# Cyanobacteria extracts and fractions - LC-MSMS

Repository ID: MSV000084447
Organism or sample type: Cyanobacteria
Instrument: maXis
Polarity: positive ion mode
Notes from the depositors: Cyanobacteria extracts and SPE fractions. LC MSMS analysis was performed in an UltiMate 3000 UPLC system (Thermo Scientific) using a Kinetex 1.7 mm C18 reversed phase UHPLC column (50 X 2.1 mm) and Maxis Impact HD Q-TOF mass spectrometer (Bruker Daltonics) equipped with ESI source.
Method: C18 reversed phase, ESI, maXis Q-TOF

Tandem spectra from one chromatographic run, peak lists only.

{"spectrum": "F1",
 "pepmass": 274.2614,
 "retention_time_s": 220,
 "peaks": {"71.054": 2, "84.929": 2, "88.046": 7, "89.051": 3, "99.960": 7, "102.063": 3, "106.060": 7, "118.969": 2, "136.954": 3, "152.998": 2, "154.966": 2, "158.907": 3, "188.954": 4, "197.872": 2, "212.223": 3, "229.985": 2, "230.232": 5, "256.251": 12, "257.252": 2, "274.261": 100}}

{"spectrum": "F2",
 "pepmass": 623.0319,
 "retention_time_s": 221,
 "peaks": {"269.924": 3, "289.932": 5, "331.944": 9, "351.951": 7, "353.946": 4, "373.957": 4, "393.964": 18, "395.960": 4, "413.970": 10, "415.966": 12, "455.983": 15, "457.980": 4, "475.990": 17, "477.986": 33, "478.983": 4, "540.004": 80, "541.006": 9, "558.015": 25, "623.032": 100}}

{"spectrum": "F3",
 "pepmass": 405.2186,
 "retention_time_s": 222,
 "peaks": {"105.041": 4, "147.061": 4, "149.116": 4, "188.900": 5, "264.913": 3, "327.203": 4, "357.161": 3, "371.157": 3, "402.249": 4, "403.232": 4, "405.219": 100}}

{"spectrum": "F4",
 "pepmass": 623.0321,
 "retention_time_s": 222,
 "peaks": {"269.924": 4, "289.932": 6, "290.916": 4, "291.928": 4, "331.944": 10, "351.951": 8, "393.964": 19, "395.961": 4, "413.970": 13, "415.967": 11, "455.982": 18, "457.979": 5, "475.989": 18, "477.985": 33, "540.004": 85, "541.006": 11, "558.014": 28, "623.032": 100}}

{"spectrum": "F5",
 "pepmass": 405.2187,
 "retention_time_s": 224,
 "peaks": {"95.057": 6, "99.956": 5, "133.076": 7, "145.076": 6, "157.079": 8, "159.095": 4, "161.076": 4, "177.994": 4, "184.101": 4, "199.127": 4, "229.115": 4, "235.091": 5, "325.204": 13, "343.216": 100, "344.216": 12, "403.240": 8, "405.220": 23}}

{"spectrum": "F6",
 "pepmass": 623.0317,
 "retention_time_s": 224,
 "peaks": {"289.932": 5, "331.944": 10, "351.951": 8, "373.958": 4, "393.964": 17, "395.958": 4, "413.971": 10, "415.965": 10, "455.982": 17, "457.979": 5, "475.990": 19, "477.985": 35, "478.986": 4, "540.004": 88, "541.007": 10, "558.014": 28, "559.018": 4, "623.031": 100}}

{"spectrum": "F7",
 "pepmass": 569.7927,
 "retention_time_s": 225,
 "peaks": {"70.034": 9, "120.055": 8, "140.084": 100, "150.070": 60, "168.082": 87, "169.084": 14, "170.077": 20, "174.106": 8, "186.094": 15, "187.103": 10, "215.101": 29, "220.118": 7, "241.139": 6, "243.098": 22, "251.124": 22, "295.155": 10, "298.144": 9, "308.116": 7, "334.165": 18, "335.170": 6, "360.180": 6, "408.244": 9, "417.205": 41, "417.722": 7, "418.215": 9, "420.188": 7, "432.231": 11, "435.219": 8, "436.240": 28, "437.244": 9, "451.250": 9, "467.251": 10, "467.757": 10, "481.259": 7, "490.242": 5, "529.271": 5}}

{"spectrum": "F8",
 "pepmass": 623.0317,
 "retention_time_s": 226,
 "peaks": {"289.931": 4, "290.916": 4, "291.927": 4, "331.943": 8, "351.950": 7, "353.946": 4, "373.956": 4, "393.963": 16, "413.971": 11, "415.967": 10, "455.983": 14, "457.983": 4, "475.989": 16, "477.985": 31, "478.984": 4, "540.004": 78, "541.005": 10, "558.015": 27, "623.032": 100}}

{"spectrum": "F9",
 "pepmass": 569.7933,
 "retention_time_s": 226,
 "peaks": {"70.033": 9, "120.055": 12, "140.084": 100, "141.088": 7, "150.069": 51, "151.072": 6, "168.082": 95, "169.085": 9, "170.076": 24, "186.094": 13, "187.103": 9, "215.101": 36, "216.105": 6, "220.118": 14, "223.128": 13, "226.071": 5, "243.098": 18, "251.124": 25, "295.153": 11, "298.145": 11, "308.119": 10, "326.139": 6, "334.166": 24, "352.179": 7, "374.698": 5, "417.207": 46, "418.210": 11, "432.231": 11, "432.733": 5, "435.220": 10, "436.237": 23, "437.237": 7, "451.246": 6, "467.254": 8, "467.755": 6, "529.276": 7}}

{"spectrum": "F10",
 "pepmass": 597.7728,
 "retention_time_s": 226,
 "peaks": {"140.085": 2, "150.069": 14, "151.073": 1, "284.104": 2, "293.112": 2, "308.118": 7, "309.121": 2, "344.136": 5, "358.135": 2, "367.139": 3, "380.147": 1, "391.135": 1, "393.139": 2, "393.654": 1, "412.663": 2, "437.667": 1, "446.676": 8, "447.177": 4, "455.682": 3, "456.183": 2, "473.170": 1, "491.220": 2, "496.214": 8, "496.714": 5, "497.220": 2, "505.217": 100, "505.719": 62, "506.221": 24, "506.719": 4, "507.225": 3, "508.227": 2, "514.224": 3, "514.724": 2, "567.222": 1, "575.210": 1, "597.772": 34}}

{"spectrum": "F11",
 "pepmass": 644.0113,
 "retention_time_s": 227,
 "peaks": {"121.076": 10, "135.058": 9, "155.989": 10, "157.057": 8, "170.099": 7, "171.986": 25, "175.094": 6, "182.008": 41, "189.999": 46, "191.002": 6, "191.995": 6, "196.025": 80, "197.026": 14, "198.096": 9, "200.020": 77, "201.021": 11, "210.039": 11, "214.036": 100, "215.040": 7, "216.105": 8, "228.052": 13, "231.160": 9, "232.049": 8, "234.103": 11, "245.103": 13, "257.177": 9, "262.095": 15, "280.111": 9, "283.157": 17, "301.169": 27, "302.171": 6, "333.195": 12, "452.103": 10, "454.097": 10, "602.017": 7, "644.011": 14}}

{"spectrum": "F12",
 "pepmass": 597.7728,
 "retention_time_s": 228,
 "peaks": {"140.084": 2, "150.069": 14, "151.072": 2, "208.079": 2, "284.102": 2, "293.108": 1, "308.117": 6, "309.120": 1, "334.168": 2, "344.134": 5, "358.135": 3, "367.138": 2, "393.146": 1, "412.663": 2, "413.168": 1, "446.677": 9, "447.178": 4, "447.680": 1, "455.683": 4, "456.182": 2, "496.211": 5, "496.711": 4, "497.217": 1, "503.249": 1, "505.217": 100, "505.719": 63, "506.221": 19, "506.721": 5, "507.217": 3, "508.224": 2, "514.223": 3, "514.726": 3, "529.203": 2, "567.224": 1, "575.214": 1, "597.772": 32}}

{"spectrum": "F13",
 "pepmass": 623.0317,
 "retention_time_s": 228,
 "peaks": {"289.931": 5, "331.944": 8, "351.952": 7, "353.947": 4, "393.963": 15, "413.971": 9, "415.966": 10, "455.982": 16, "457.979": 4, "475.991": 16, "477.985": 30, "478.984": 4, "540.004": 82, "541.007": 8, "558.015": 26, "623.032": 100}}

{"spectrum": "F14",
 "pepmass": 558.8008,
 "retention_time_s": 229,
 "peaks": {"114.066": 41, "120.055": 7, "142.063": 83, "150.069": 100, "151.072": 8, "167.062": 13, "170.076": 41, "171.079": 6, "187.105": 8, "197.110": 24, "215.104": 24, "215.119": 27, "220.116": 8, "225.107": 14, "243.098": 12, "252.156": 8, "280.152": 11, "295.154": 18, "298.164": 9, "308.150": 85, "309.153": 15, "326.160": 26, "328.190": 11, "341.691": 7, "376.713": 46, "377.215": 23, "384.206": 10, "393.241": 16, "421.238": 35, "421.738": 8, "422.242": 10, "425.234": 16, "439.249": 10, "456.263": 15, "510.307": 10, "533.307": 12}}

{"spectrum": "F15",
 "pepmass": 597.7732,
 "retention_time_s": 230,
 "peaks": {"140.083": 2, "150.069": 17, "151.072": 2, "284.102": 2, "293.108": 2, "308.117": 9, "309.121": 2, "334.169": 2, "344.135": 4, "358.134": 2, "367.139": 4, "393.653": 2, "412.663": 2, "446.676": 7, "447.178": 4, "447.675": 2, "455.682": 3, "456.180": 2, "491.221": 2, "496.213": 9, "496.713": 4, "503.248": 3, "503.749": 2, "505.217": 100, "505.719": 60, "506.221": 21, "506.721": 6, "507.219": 3, "508.226": 3, "508.730": 2, "514.223": 5, "514.721": 2, "529.207": 2, "575.213": 2, "588.768": 2, "597.773": 29}}

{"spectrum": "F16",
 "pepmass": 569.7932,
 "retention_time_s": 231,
 "peaks": {"70.033": 13, "120.056": 14, "140.084": 100, "141.087": 11, "142.063": 9, "150.069": 61, "151.072": 9, "158.075": 6, "168.081": 91, "169.085": 7, "170.076": 23, "186.093": 11, "187.103": 10, "215.101": 36, "220.118": 11, "223.129": 12, "243.098": 22, "251.125": 18, "269.136": 7, "295.153": 15, "298.144": 6, "308.118": 8, "308.147": 6, "334.168": 22, "352.179": 8, "417.207": 43, "418.213": 12, "432.229": 6, "435.218": 8, "436.238": 20, "437.243": 6, "451.251": 7, "467.252": 8, "467.755": 6, "475.218": 13, "475.718": 6}}

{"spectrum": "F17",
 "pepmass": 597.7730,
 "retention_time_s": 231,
 "peaks": {"140.084": 5, "150.069": 21, "168.082": 3, "284.104": 3, "293.107": 3, "308.119": 11, "331.257": 2, "334.167": 4, "344.135": 5, "358.137": 2, "367.141": 3, "380.148": 2, "393.653": 3, "446.677": 10, "447.177": 6, "455.685": 3, "456.185": 2, "496.213": 11, "496.714": 7, "503.248": 4, "503.749": 3, "505.218": 100, "505.720": 59, "506.222": 21, "506.723": 5, "507.217": 3, "508.228": 3, "508.722": 2, "514.222": 4, "514.727": 3, "529.204": 3, "539.233": 3, "567.223": 3, "575.221": 3, "588.765": 2, "597.773": 36}}

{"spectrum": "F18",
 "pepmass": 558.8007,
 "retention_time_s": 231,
 "peaks": {"114.064": 41, "120.056": 13, "140.081": 19, "142.064": 63, "143.066": 11, "150.069": 100, "151.074": 26, "167.060": 19, "168.080": 17, "170.076": 50, "181.113": 11, "197.113": 15, "215.101": 23, "215.120": 22, "216.105": 15, "220.117": 13, "243.097": 17, "280.152": 12, "295.153": 17, "308.151": 67, "309.116": 13, "309.151": 22, "326.162": 17, "376.713": 50, "377.219": 12, "377.718": 14, "384.208": 10, "393.243": 16, "395.214": 9, "417.206": 15, "420.191": 13, "421.239": 36, "423.209": 11, "425.223": 11, "456.268": 9, "510.304": 14}}

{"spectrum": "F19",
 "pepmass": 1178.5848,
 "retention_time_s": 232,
 "peaks": {"150.068": 1, "227.988": 1, "243.093": 1, "308.151": 2, "336.178": 1, "420.189": 3, "421.191": 1, "436.240": 1, "437.243": 1, "464.114": 1, "466.109": 2, "467.229": 1, "505.218": 1, "505.716": 1, "506.221": 1, "580.335": 1, "597.769": 5, "598.274": 2, "598.773": 2, "624.298": 1, "624.356": 1, "949.464": 1, "977.475": 1, "993.475": 15, "994.481": 9, "995.493": 3, "996.489": 1, "1136.551": 1, "1159.598": 1, "1159.644": 1, "1160.577": 2, "1161.574": 2, "1162.580": 1, "1174.646": 1, "1175.655": 2, "1178.585": 100}}

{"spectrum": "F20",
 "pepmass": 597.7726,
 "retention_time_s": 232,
 "peaks": {"140.084": 6, "150.069": 26, "151.073": 3, "168.081": 4, "215.101": 3, "227.986": 4, "293.112": 3, "308.117": 11, "309.121": 2, "334.166": 3, "344.134": 4, "358.136": 4, "367.139": 5, "380.144": 2, "393.144": 2, "446.674": 8, "447.181": 7, "455.682": 3, "456.185": 3, "496.211": 11, "496.712": 8, "497.219": 2, "503.248": 3, "505.218": 100, "505.720": 56, "506.219": 20, "506.726": 6, "508.221": 2, "514.223": 6, "514.724": 4, "529.203": 3, "567.227": 4, "575.220": 2, "589.265": 3, "591.771": 2, "597.772": 32}}

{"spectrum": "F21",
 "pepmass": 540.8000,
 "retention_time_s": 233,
 "peaks": {"114.066": 10, "136.088": 46, "142.062": 16, "142.100": 46, "150.069": 100, "151.071": 11, "167.061": 14, "170.097": 68, "179.061": 9, "181.114": 35, "186.130": 10, "197.109": 24, "209.112": 16, "215.121": 27, "250.105": 17, "253.140": 15, "264.157": 17, "268.115": 10, "274.130": 18, "292.154": 11, "295.154": 25, "308.148": 12, "321.147": 16, "336.182": 12, "344.694": 10, "389.223": 11, "391.192": 53, "392.194": 11, "409.199": 17, "412.237": 14, "419.223": 13, "424.262": 9, "425.233": 11, "438.258": 12, "438.761": 12, "508.276": 10}}

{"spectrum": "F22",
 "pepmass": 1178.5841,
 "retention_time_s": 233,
 "peaks": {"150.069": 3, "215.101": 3, "243.100": 6, "244.103": 2, "259.152": 1, "308.151": 2, "326.144": 2, "336.187": 1, "419.230": 1, "420.186": 17, "421.190": 4, "435.220": 2, "453.234": 1, "456.262": 2, "498.097": 1, "503.224": 2, "597.781": 1, "598.276": 1, "622.349": 2, "951.464": 2, "971.505": 1, "977.477": 3, "978.474": 2, "983.485": 1, "993.478": 15, "994.478": 7, "995.486": 3, "1120.612": 2, "1136.565": 6, "1137.568": 3, "1142.590": 1, "1158.628": 4, "1159.626": 5, "1160.591": 3, "1161.584": 2, "1178.583": 100}}

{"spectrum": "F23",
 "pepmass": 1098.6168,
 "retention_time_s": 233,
 "peaks": {"150.069": 18, "153.117": 3, "181.114": 14, "197.108": 3, "209.111": 36, "210.114": 5, "215.122": 11, "264.158": 3, "274.131": 3, "292.152": 5, "295.155": 6, "336.182": 4, "354.195": 3, "386.200": 100, "387.203": 24, "388.206": 3, "391.191": 6, "409.203": 9, "412.237": 18, "413.239": 4, "419.224": 4, "469.241": 13, "470.244": 4, "503.285": 2, "578.317": 12, "579.321": 5, "669.358": 4, "872.483": 6, "873.483": 3, "893.483": 4, "911.495": 4, "921.517": 3, "1080.606": 32, "1081.608": 22, "1082.612": 7, "1083.620": 2}}

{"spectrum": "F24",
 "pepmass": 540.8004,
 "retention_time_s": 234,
 "peaks": {"114.065": 8, "136.089": 49, "142.062": 16, "142.099": 43, "150.069": 100, "151.071": 11, "153.119": 13, "167.060": 12, "170.098": 64, "181.114": 37, "196.090": 8, "197.110": 25, "209.111": 21, "215.122": 32, "250.104": 26, "253.138": 24, "264.157": 13, "268.116": 12, "274.132": 20, "292.152": 8, "295.157": 16, "308.146": 8, "321.145": 14, "326.159": 8, "344.696": 14, "389.222": 11, "391.191": 59, "392.191": 10, "409.204": 18, "412.237": 13, "419.226": 17, "424.260": 8, "425.234": 11, "437.239": 8, "438.260": 12, "508.272": 9}}

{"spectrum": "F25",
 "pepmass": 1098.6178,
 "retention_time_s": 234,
 "peaks": {"150.069": 20, "153.117": 3, "181.114": 12, "197.110": 3, "209.111": 33, "210.116": 4, "215.124": 11, "227.986": 3, "292.154": 6, "295.155": 6, "336.181": 8, "354.196": 7, "386.200": 100, "387.204": 25, "388.209": 4, "391.190": 6, "409.200": 9, "412.238": 11, "413.243": 3, "419.224": 3, "467.281": 6, "469.239": 14, "470.241": 5, "498.096": 5, "500.099": 5, "578.318": 11, "579.321": 5, "669.361": 5, "872.481": 5, "893.487": 3, "911.495": 3, "912.499": 3, "921.515": 4, "1080.607": 33, "1081.609": 20, "1082.615": 7}}

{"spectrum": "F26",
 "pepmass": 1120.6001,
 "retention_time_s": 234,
 "peaks": {"140.085": 1, "150.069": 2, "168.081": 2, "181.118": 2, "209.110": 3, "223.128": 2, "243.108": 1, "308.147": 4, "309.160": 2, "334.165": 2, "371.287": 1, "386.196": 3, "387.197": 2, "420.188": 1, "436.236": 3, "467.242": 2, "489.726": 1, "568.779": 2, "569.288": 2, "569.791": 1, "581.338": 2, "600.287": 1, "602.323": 1, "788.059": 1, "934.063": 2, "961.507": 22, "962.509": 9, "963.510": 2, "1118.607": 2, "1120.600": 100}}

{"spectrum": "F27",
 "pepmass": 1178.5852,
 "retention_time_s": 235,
 "peaks": {"150.068": 2, "168.076": 2, "187.106": 2, "215.099": 5, "223.125": 2, "243.099": 3, "244.106": 1, "295.152": 1, "308.150": 4, "375.069": 2, "420.183": 6, "421.191": 3, "436.242": 2, "464.095": 1, "466.115": 2, "467.111": 2, "467.234": 1, "500.091": 2, "580.333": 2, "588.761": 2, "598.284": 2, "624.366": 1, "983.491": 2, "993.478": 18, "994.491": 7, "995.488": 4, "996.476": 2, "1136.560": 2, "1137.569": 2, "1158.618": 4, "1159.622": 4, "1160.578": 5, "1161.591": 3, "1174.672": 2, "1175.640": 2, "1178.581": 100}}

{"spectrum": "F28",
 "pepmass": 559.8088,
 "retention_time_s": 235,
 "peaks": {"70.034": 10, "114.066": 9, "136.088": 14, "140.084": 100, "142.063": 24, "150.069": 90, "151.072": 10, "153.117": 12, "167.060": 8, "168.082": 78, "169.086": 9, "170.075": 18, "181.114": 33, "186.094": 21, "200.146": 17, "209.111": 11, "215.103": 19, "223.128": 9, "225.143": 8, "241.159": 8, "243.098": 8, "251.125": 20, "274.132": 11, "295.152": 10, "308.147": 9, "334.168": 20, "391.194": 11, "408.243": 8, "417.208": 37, "419.219": 14, "435.217": 12, "436.241": 18, "437.238": 10, "455.255": 9, "457.270": 14, "465.266": 11}}

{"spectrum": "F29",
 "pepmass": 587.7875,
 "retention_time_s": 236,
 "peaks": {"140.084": 9, "150.070": 41, "151.073": 4, "168.081": 6, "274.130": 10, "308.116": 10, "327.144": 4, "331.127": 4, "334.166": 5, "393.151": 4, "421.668": 4, "429.682": 6, "433.669": 11, "438.693": 4, "448.186": 4, "483.206": 6, "483.704": 4, "486.224": 5, "492.209": 70, "492.711": 39, "493.208": 11, "493.715": 4, "495.234": 100, "495.735": 57, "496.238": 37, "496.739": 19, "497.241": 7, "497.728": 4, "506.226": 29, "506.727": 16, "507.231": 10, "507.730": 5, "558.013": 4, "585.772": 33, "586.274": 18, "587.787": 26}}

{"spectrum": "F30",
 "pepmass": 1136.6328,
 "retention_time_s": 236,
 "peaks": {"140.083": 25, "150.070": 45, "168.081": 54, "181.114": 11, "209.110": 21, "215.101": 19, "223.127": 12, "243.098": 53, "243.157": 9, "244.102": 12, "251.126": 14, "308.150": 10, "326.142": 13, "334.168": 20, "386.200": 89, "387.203": 20, "391.192": 11, "408.240": 12, "412.236": 22, "413.241": 9, "417.208": 8, "420.186": 100, "421.190": 53, "436.239": 58, "437.240": 22, "469.241": 21, "503.227": 16, "578.319": 15, "579.318": 10, "602.317": 23, "1114.592": 21, "1115.595": 33, "1116.604": 17, "1118.621": 50, "1119.624": 42, "1120.628": 19}}

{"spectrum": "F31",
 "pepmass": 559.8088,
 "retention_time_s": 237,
 "peaks": {"70.033": 14, "136.089": 13, "140.084": 77, "141.089": 8, "142.063": 13, "142.100": 11, "150.069": 100, "151.073": 13, "153.115": 9, "168.082": 67, "170.077": 18, "170.097": 27, "181.114": 32, "182.117": 9, "186.093": 8, "200.149": 9, "209.112": 15, "215.105": 14, "223.129": 9, "251.126": 14, "274.129": 14, "295.154": 8, "308.149": 8, "309.171": 10, "321.145": 9, "334.165": 18, "391.191": 21, "412.237": 8, "417.208": 34, "418.208": 8, "419.225": 15, "435.216": 9, "436.240": 18, "437.239": 9, "457.267": 10, "465.263": 8}}

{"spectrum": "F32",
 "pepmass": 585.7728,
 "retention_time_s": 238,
 "peaks": {"140.084": 13, "150.069": 38, "168.080": 11, "215.100": 7, "251.129": 3, "274.131": 9, "308.119": 10, "309.119": 4, "327.140": 4, "341.141": 3, "368.143": 3, "383.165": 7, "429.680": 6, "430.184": 6, "433.677": 4, "439.188": 5, "447.689": 6, "448.187": 6, "486.228": 10, "486.728": 4, "492.211": 14, "492.714": 8, "495.232": 100, "495.735": 48, "496.240": 36, "496.741": 12, "497.226": 9, "497.720": 4, "504.237": 4, "506.225": 60, "506.726": 37, "507.230": 17, "507.729": 5, "508.236": 3, "558.023": 5, "585.772": 15}}

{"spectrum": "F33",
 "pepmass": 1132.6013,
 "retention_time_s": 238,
 "peaks": {"140.083": 6, "150.069": 37, "168.082": 29, "187.103": 9, "209.112": 20, "215.104": 14, "243.097": 34, "251.123": 10, "308.152": 9, "326.138": 8, "334.167": 12, "352.178": 8, "386.200": 53, "387.202": 9, "391.192": 10, "409.197": 6, "412.238": 19, "417.209": 10, "420.185": 100, "421.192": 28, "436.240": 51, "437.240": 12, "469.242": 12, "503.225": 13, "578.320": 11, "579.314": 6, "580.331": 9, "602.318": 19, "683.380": 9, "872.475": 8, "1114.595": 27, "1115.595": 20, "1116.597": 12, "1118.623": 37, "1119.621": 20, "1120.611": 7}}

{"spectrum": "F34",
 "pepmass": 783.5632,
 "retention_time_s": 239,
 "peaks": {"373.242": 1, "382.250": 1, "382.748": 1, "391.255": 1, "391.759": 1, "400.261": 4, "400.760": 2, "401.265": 1, "671.435": 1, "765.550": 1, "780.554": 1, "781.057": 1, "783.563": 100}}

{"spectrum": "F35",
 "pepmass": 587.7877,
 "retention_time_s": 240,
 "peaks": {"70.034": 12, "140.083": 100, "150.070": 59, "151.070": 9, "168.081": 85, "169.085": 10, "170.075": 7, "186.092": 15, "215.103": 16, "220.116": 8, "223.132": 8, "241.139": 7, "243.096": 20, "250.102": 10, "251.123": 20, "274.130": 8, "382.208": 7, "417.208": 17, "417.724": 7, "421.179": 8, "435.222": 10, "436.237": 14, "437.232": 10, "465.263": 9, "492.207": 16, "492.712": 12, "495.233": 75, "495.735": 30, "496.239": 25, "496.742": 8, "498.243": 8, "506.222": 23, "507.228": 11, "558.013": 33, "586.043": 21, "587.789": 29}}

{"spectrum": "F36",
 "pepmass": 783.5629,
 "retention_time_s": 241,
 "peaks": {"140.083": 1, "368.992": 1, "382.251": 1, "400.256": 1, "615.754": 1, "671.432": 1, "781.191": 1, "783.563": 100}}

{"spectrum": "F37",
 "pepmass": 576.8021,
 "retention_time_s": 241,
 "peaks": {"120.055": 14, "140.083": 100, "141.087": 6, "150.069": 50, "151.069": 9, "168.081": 95, "169.085": 8, "170.075": 19, "181.116": 10, "184.031": 6, "186.092": 11, "187.102": 8, "215.101": 34, "223.128": 10, "234.141": 6, "243.099": 17, "251.124": 18, "269.140": 8, "298.144": 6, "308.114": 13, "309.167": 9, "324.186": 9, "334.164": 32, "352.178": 6, "417.207": 44, "418.211": 16, "420.188": 6, "424.192": 6, "435.215": 9, "436.238": 30, "437.244": 13, "439.237": 8, "460.265": 7, "465.263": 9, "474.259": 13, "474.763": 13}}

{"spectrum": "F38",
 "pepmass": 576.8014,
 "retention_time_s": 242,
 "peaks": {"70.030": 9, "120.056": 10, "140.084": 100, "141.089": 7, "150.070": 53, "158.942": 6, "168.081": 53, "169.086": 9, "170.079": 10, "184.039": 7, "186.093": 20, "187.103": 8, "215.100": 26, "223.129": 24, "234.135": 12, "241.136": 8, "243.097": 22, "251.124": 13, "263.148": 9, "309.172": 14, "324.186": 8, "334.168": 16, "351.202": 9, "352.176": 13, "382.206": 7, "417.207": 33, "417.714": 7, "418.217": 11, "419.243": 7, "435.216": 10, "436.240": 33, "437.242": 9, "439.243": 10, "439.746": 7, "529.280": 7, "534.279": 6}}

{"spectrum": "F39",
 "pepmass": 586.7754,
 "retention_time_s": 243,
 "peaks": {"70.034": 7, "140.085": 78, "141.090": 7, "150.068": 45, "153.045": 7, "168.081": 100, "169.086": 7, "170.075": 11, "184.035": 17, "186.094": 11, "187.104": 14, "215.100": 25, "216.105": 6, "220.115": 11, "243.098": 18, "251.121": 13, "282.127": 7, "298.141": 6, "308.117": 7, "334.168": 22, "344.078": 6, "408.242": 9, "417.208": 18, "418.205": 9, "436.241": 16, "467.255": 7, "467.760": 7, "468.776": 6, "481.749": 6, "495.234": 22, "496.243": 10, "496.740": 10, "506.233": 6, "507.234": 14, "558.015": 26, "586.781": 6}}

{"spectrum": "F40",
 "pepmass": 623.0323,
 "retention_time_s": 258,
 "peaks": {"269.925": 4, "289.932": 5, "290.916": 4, "331.944": 8, "351.950": 8, "353.948": 4, "393.964": 18, "395.960": 4, "413.971": 11, "415.967": 10, "455.982": 18, "457.980": 4, "475.990": 17, "477.985": 32, "478.986": 4, "540.004": 79, "541.008": 10, "558.015": 28, "623.032": 100}}
